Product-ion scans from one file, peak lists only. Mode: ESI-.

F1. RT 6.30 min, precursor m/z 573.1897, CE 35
[378.1181 → 999 / 379.1219 → 126]

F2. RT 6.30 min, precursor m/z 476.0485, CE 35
[175.0240 → 32 / 232.9730 → 28 / 294.9739 → 119 / 300.0154 → 236 / 325.9028 → 48 / 356.0981 → 999 / 357.1017 → 117 / 378.0800 → 383 / 379.0834 → 46 / 430.0226 → 101]

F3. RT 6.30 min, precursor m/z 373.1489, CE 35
[113.0342 → 999 / 114.0375 → 40 / 175.0405 → 695 / 178.0693 → 38 / 193.0529 → 60 / 194.0636 → 120 / 197.0998 → 147 / 287.1038 → 99 / 355.1131 → 68 / 355.1371 → 122]

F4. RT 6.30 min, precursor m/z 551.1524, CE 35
[356.0982 → 999 / 357.1011 → 119]

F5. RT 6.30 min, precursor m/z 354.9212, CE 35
[113.0341 → 225 / 160.8564 → 135 / 175.0405 → 126 / 180.0828 → 53 / 274.9463 → 60 / 318.9403 → 999 / 319.9436 → 96]

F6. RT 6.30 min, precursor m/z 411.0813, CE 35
[150.0555 → 100 / 190.0481 → 22 / 192.9808 → 116 / 194.0453 → 891 / 195.0488 → 75 / 216.0273 → 999 / 217.0308 → 68 / 321.9874 → 72 / 339.9358 → 23]

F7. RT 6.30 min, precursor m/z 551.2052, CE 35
[356.0460 → 999 / 356.0517 → 128 / 356.9854 → 67 / 356.9939 → 72]

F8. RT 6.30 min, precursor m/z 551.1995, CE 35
[356.1278 → 999 / 356.9239 → 26 / 357.1314 → 126]

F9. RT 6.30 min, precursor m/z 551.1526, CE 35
[356.0503 → 999 / 357.0029 → 64]

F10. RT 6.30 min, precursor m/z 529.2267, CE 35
[352.8231 → 86 / 353.0869 → 106 / 366.9056 → 108 / 380.1566 → 104 / 431.1774 → 159 / 442.1935 → 95 / 455.1889 → 85 / 485.1992 → 999 / 486.2025 → 164 / 499.2147 → 135]

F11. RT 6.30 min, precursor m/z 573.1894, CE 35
[378.0674 → 999]

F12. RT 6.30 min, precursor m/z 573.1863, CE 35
[378.1126 → 999 / 379.1171 → 57]
